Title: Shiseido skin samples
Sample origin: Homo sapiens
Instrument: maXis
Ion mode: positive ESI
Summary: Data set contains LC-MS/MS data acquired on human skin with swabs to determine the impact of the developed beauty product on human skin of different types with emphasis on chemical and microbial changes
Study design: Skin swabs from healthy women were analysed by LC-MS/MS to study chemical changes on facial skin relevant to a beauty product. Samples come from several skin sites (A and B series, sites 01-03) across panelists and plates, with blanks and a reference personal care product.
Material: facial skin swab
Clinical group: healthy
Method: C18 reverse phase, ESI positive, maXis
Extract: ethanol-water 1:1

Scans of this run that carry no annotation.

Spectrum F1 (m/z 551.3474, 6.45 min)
89.063   1000
421.303   483
500.513   473
509.825   469
339.848   421
450.424   384
262.123   366
545.858   366
448.841   356
549.820   353

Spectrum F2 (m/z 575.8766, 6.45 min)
428.839   1000
568.377   827
230.971   813
364.839   813
567.375   806
459.821   792
147.105   771
450.782   729
133.087   723
283.250   695

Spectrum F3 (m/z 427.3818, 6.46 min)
324.326   1000
427.387   361
325.327   217

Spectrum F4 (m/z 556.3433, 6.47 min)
556.345   1000
133.086   151
227.198   111
461.774   94
166.088   75
448.840   75
476.190   66
553.341   59
309.200   56
464.245   54

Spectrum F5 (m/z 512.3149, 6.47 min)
509.814   1000
510.331   818
509.322   775
309.213   439
507.492   425
89.056   396
337.274   393
371.248   382
133.088   371
333.181   343

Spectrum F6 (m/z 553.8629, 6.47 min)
551.359   1000
553.860   773
189.042   728
257.250   710
381.197   654
375.208   585
265.160   563
395.782   557
122.062   546
376.809   523

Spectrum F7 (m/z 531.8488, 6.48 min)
523.346   1000
298.123   653
370.230   524
284.266   498
288.946   485
213.220   472
520.307   468
451.486   455
265.237   446
245.924   442

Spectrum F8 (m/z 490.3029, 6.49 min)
89.059   1000
127.146   407
487.794   386
480.026   376
433.532   372
479.324   369
321.170   362
133.088   345
487.303   341
177.102   338

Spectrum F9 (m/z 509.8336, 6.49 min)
507.499   1000
276.149   531
170.193   410
506.835   392
196.084   385
147.104   374
424.825   370
482.475   366
355.207   359
409.692   355

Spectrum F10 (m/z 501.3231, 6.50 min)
177.109   1000
476.280   893
257.246   661
133.090   598
481.269   531
147.103   496
320.293   487
420.191   482
368.873   464
334.798   447

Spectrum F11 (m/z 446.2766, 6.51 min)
443.773   1000
133.083   671
443.275   578
435.278   484
437.245   419
232.129   401
322.143   375
117.090   372
331.168   365
377.206   303

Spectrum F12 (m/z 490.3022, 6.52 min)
227.198   1000
490.308   668
454.820   455
326.863   415
487.396   411
234.069   391
104.068   379
394.028   340
85.101   336
378.209   332

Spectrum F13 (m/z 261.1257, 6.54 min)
232.929   1000
182.080   864
244.160   375

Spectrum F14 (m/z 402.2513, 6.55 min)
402.250   1000
212.105   841
379.927   602
200.053   558
332.849   515
362.204   515
299.922   413
347.226   398
258.998   370
399.750   348

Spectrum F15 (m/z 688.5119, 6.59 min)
133.092   1000
283.267   873
89.078   727
163.148   721
639.374   715
332.852   569
266.995   551
421.296   551
337.108   527
350.899   509

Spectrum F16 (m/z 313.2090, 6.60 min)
311.191   1000
163.031   900
226.063   878
219.081   811
310.939   789
292.905   700
288.928   689
296.211   256
251.763   211

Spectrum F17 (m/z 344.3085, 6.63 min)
106.084   1000
283.263   168
326.304   97
89.081   61
327.280   61
303.199   56
327.242   56
309.868   50
284.258   50
304.911   48

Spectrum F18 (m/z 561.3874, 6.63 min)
210.114   1000
199.124   930
536.968   791
331.151   775
97.990   767
189.093   759
495.201   752
283.179   744
528.778   736
351.141   721

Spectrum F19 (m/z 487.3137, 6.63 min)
487.320   1000
311.869   80
265.882   60
311.053   51
477.491   44
408.317   41
352.354   40
393.856   40
402.134   32
484.509   32

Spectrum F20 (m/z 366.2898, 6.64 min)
264.188   1000
335.164   632
212.014   618
334.870   597
287.236   570
302.886   542
307.150   493
308.907   472
250.072   340
303.367   333

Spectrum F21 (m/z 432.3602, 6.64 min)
311.292   1000
432.366   723
312.297   144
430.319   98
430.386   90
415.186   82
313.301   49
123.115   39
405.160   37
397.182   37

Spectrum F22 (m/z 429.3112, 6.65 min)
311.293   1000
312.305   237
333.843   124
262.906   107
341.398   99
340.846   98
234.108   94
213.887   92
299.905   91
300.882   87

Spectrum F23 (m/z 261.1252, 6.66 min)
169.088   1000
242.997   639
220.921   536
184.883   453

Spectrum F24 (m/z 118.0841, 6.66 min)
118.086   1000
118.034   126

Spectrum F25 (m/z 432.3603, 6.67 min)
432.365   1000
311.293   962
430.387   331
312.299   114
430.320   53
143.085   39
416.200   38
384.433   37
333.882   36
222.977   36

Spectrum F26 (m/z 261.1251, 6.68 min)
221.924   1000
177.114   552

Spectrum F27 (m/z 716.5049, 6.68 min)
716.515   1000
227.198   924
228.202   175
310.275   149
655.947   149
284.179   122
485.313   116
255.237   111
543.777   110
627.583   110

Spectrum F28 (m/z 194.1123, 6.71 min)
176.990   1000
133.076   360

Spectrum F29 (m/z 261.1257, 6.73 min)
137.130   1000
239.043   934
243.172   858
239.932   745
221.026   566

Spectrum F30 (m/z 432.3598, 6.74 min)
311.291   1000
312.293   362
379.157   316
253.212   264
412.168   229
141.061   221
337.274   219
373.856   216
420.264   216
311.327   193

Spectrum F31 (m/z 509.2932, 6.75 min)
255.232   1000
493.449   532
348.383   512
192.032   508
256.228   480
232.938   464
507.498   444
500.491   413
404.107   409
471.283   393

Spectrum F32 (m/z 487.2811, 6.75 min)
255.230   1000
282.907   678
348.154   672
158.037   625
420.329   619
133.084   583
476.844   565
333.155   559
287.177   547
381.784   530

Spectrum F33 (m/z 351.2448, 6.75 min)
351.246   1000
199.041   100
311.943   73
349.272   71
308.918   70
261.062   63
241.938   61
347.919   21

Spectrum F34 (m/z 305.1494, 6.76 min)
303.176   1000
239.862   742
303.260   742
288.979   701
205.191   598
263.173   206

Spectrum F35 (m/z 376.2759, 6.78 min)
119.085   1000
290.892   1000
311.876   904
273.853   880
346.266   848
364.055   680
204.046   648
255.048   600
126.113   592
374.352   576

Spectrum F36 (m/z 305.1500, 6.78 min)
163.147   1000
303.248   972
281.917   773
194.076   754
289.060   736
121.012   636
285.166   618
176.037   600
260.888   418
285.265   164

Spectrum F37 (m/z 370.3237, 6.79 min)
370.329   1000
106.085   325
324.322   104
309.279   76
344.285   55
88.074   53
332.953   43
268.836   40
312.881   40
319.358   40

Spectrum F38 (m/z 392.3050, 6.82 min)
238.097   1000
337.839   902
390.256   862
341.878   788
389.890   658
327.999   618
249.055   561
387.257   431
372.744   301
339.226   252

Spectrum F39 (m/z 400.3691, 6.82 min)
311.293   1000
339.266   324
341.270   156
312.299   138
398.234   131
385.309   119
272.927   118
309.873   118
329.820   116
361.237   99

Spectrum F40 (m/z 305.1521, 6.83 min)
305.155   1000
275.118   258
239.113   123

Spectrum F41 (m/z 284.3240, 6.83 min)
268.943   1000
164.146   857
239.877   748
248.937   723
218.939   630
133.086   580
188.101   538
211.848   521
268.261   462
246.070   403

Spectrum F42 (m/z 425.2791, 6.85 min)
182.099   1000
283.142   980
407.267   837
361.239   806
290.888   796
324.324   796
255.224   714
288.915   694
275.147   663
179.141   623

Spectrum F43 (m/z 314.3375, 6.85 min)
287.077   1000
270.900   872
100.110   686

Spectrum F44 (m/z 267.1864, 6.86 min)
201.053   1000
133.967   836
240.151   760
226.258   615
128.982   519
249.943   346
264.841   211

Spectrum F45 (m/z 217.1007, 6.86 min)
217.101   1000
149.012   159
169.905   149
182.991   140
197.987   119
194.963   104

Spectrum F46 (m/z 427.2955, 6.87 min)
427.301   1000
294.351   286
311.905   279
425.286   262
89.061   254
381.850   249
226.891   242
251.036   210
158.120   200
198.965   196

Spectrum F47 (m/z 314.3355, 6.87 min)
312.361   1000
314.337   301
234.872   83
293.038   80
268.261   47
177.915   47
281.809   32

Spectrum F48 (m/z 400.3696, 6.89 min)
311.294   1000
312.295   536
398.744   140
339.192   112
191.113   107
355.298   104
200.958   102
309.904   78
329.881   71
377.197   65

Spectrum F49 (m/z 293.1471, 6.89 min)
143.047   1000
161.056   279
279.926   272
291.228   212
235.910   196
263.095   180
106.957   155
226.946   149
105.071   146
161.034   124

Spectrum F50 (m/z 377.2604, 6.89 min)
377.262   1000
226.098   106
264.911   101
314.879   99
366.872   90
179.174   89
263.077   89
331.005   81
288.698   60
322.870   59

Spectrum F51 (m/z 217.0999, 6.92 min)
174.972   1000

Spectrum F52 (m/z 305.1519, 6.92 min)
285.278   1000
288.902   856
274.039   678
224.893   297

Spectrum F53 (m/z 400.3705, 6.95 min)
311.289   1000
398.232   229
305.308   224
398.288   224
292.899   220
398.740   210
385.311   160
313.292   157
386.874   157
300.974   146

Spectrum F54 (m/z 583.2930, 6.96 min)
391.118   1000
583.297   901
311.126   262
89.059   224
133.083   209
339.971   187
283.255   186
299.068   164
580.805   153
485.296   148

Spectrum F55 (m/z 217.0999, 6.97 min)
217.103   1000
201.090   189
175.105   131
192.963   115
193.837   35

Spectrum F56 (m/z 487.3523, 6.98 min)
487.357   1000
485.105   121
420.273   70
420.811   54
427.013   50
149.075   40
431.344   40
330.803   40
465.225   36
274.894   34

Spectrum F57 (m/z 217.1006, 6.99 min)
217.104   1000
216.088   119

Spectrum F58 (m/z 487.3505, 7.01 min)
487.354   1000
485.126   315
104.067   226
350.672   200
446.846   177
467.484   175
333.227   168
262.899   166
310.909   162
358.866   157

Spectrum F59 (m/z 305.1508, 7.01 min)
305.153   1000
298.147   193
174.111   125
229.109   124
237.912   105
285.065   73
79.876   33

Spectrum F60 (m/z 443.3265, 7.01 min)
443.332   1000
421.195   364
339.192   272
350.083   254
239.178   222
441.145   222
405.822   214
95.083   197
173.089   194
363.830   192
